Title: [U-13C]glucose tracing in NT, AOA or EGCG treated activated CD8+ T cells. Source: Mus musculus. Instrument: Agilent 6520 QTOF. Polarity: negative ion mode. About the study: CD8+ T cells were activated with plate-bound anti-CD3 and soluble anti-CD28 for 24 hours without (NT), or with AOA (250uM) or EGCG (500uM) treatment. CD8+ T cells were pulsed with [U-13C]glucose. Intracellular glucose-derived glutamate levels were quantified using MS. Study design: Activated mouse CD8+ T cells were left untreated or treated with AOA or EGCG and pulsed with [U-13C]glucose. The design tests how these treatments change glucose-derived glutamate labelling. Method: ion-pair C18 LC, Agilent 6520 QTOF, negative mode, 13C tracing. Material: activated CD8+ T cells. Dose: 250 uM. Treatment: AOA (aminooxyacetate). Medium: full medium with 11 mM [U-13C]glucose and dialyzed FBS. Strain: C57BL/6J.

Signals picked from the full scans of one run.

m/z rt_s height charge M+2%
558.597 354 1.6e4 - -
96.922 354 1.6e4 - -
678.509 354 1.6e4 1 -
792.430 354 1.4e4 - -
972.300 354 7.1e3 1 68
556.599 354 4.6e3 - -
92.928 355 8.6e4 - -
270.799 355 5.3e4 - -
266.805 355 5.1e4 - -
150.887 355 3.4e4 - -
442.679 355 2.2e4 - -
208.846 355 2.1e4 - -
794.428 355 2.0e4 - -
796.425 355 1.8e4 - -
616.556 355 1.0e4 - -
564.588 355 1.0e4 - -
970.303 355 8.4e3 - -
1028.262 355 8.1e3 1 -
674.515 355 6.7e3 1 -
498.641 355 6.5e3 - -
590.573 355 4.7e3 - -
268.802 355 8.3e4 - -
94.925 355 5.5e4 - -
328.758 355 2.5e4 - -
560.594 355 2.2e4 - -
618.553 355 2.0e4 - -
620.551 355 2.0e4 1 61
386.717 355 1.8e4 - -
154.881 355 1.1e4 - -
798.423 355 1.1e4 - -
914.342 355 5.1e3 1 -
326.761 355 3.1e4 - -
210.843 355 2.6e4 - -
444.676 355 2.6e4 - -
502.635 355 2.4e4 1 75
562.591 355 1.9e4 - -
272.796 355 1.6e4 - -
446.673 355 1.5e4 - -
212.840 355 1.3e4 - -
852.387 355 1.0e4 1 99
912.344 355 6.4e3 - -
448.670 355 6.2e3 - -
649.531 355 6.1e3 - -
648.532 355 6.0e3 - -
790.433 355 6.0e3 - -
765.449 355 4.7e3 - -
680.507 355 1.1e4 1 49
330.755 355 1.1e4 - -
440.681 355 8.0e3 - -
382.722 355 7.9e3 - -
1030.259 355 7.5e3 - -
856.383 355 7.0e3 1 53
968.305 355 7.0e3 - -
910.346 355 5.6e3 1 -
624.550 355 5.3e3 - -
388.714 356 9.9e3 - -
738.467 356 7.8e3 - -
512.662 357 7.4e3 - -
336.789 357 7.0e3 - -
454.704 357 6.7e3 - -
452.706 357 6.6e3 - -
394.748 357 5.6e3 - -
570.620 357 5.3e3 - -
510.664 357 5.2e3 - -
628.579 357 5.1e3 - -
396.745 357 4.7e3 - -
278.830 357 1.6e4 - -
276.832 357 1.3e4 - -
280.827 357 7.6e3 - -
218.874 357 7.6e3 - -
220.871 357 7.2e3 - -
286.862 357 6.7e3 - -
462.734 357 4.7e3 - -
288.858 357 1.1e4 - -
346.816 357 5.0e3 - -
354.849 357 4.8e3 - -
102.957 357 4.4e4 - -
104.954 357 1.4e4 - -
296.890 357 1.3e4 - -
228.902 357 9.9e3 - -
298.887 357 9.6e3 - -
364.877 357 8.0e3 - -
170.943 357 6.6e3 - -
230.900 357 6.2e3 - -
366.875 357 4.9e3 - -
490.823 357 4.9e3 - -
558.813 357 4.7e3 - -
422.836 357 4.7e3 - -
560.807 357 4.7e3 - -
238.931 358 2.1e4 1 32
568.840 358 8.0e3 1 65
500.853 358 7.9e3 - -
432.865 358 7.1e3 - -
502.850 358 5.5e3 - -
638.824 358 5.0e3 - -
306.919 358 2.3e4 1 32
374.907 358 1.4e4 - -
636.828 358 7.2e3 - -
704.815 358 6.4e3 1 78
772.804 358 6.0e3 - -
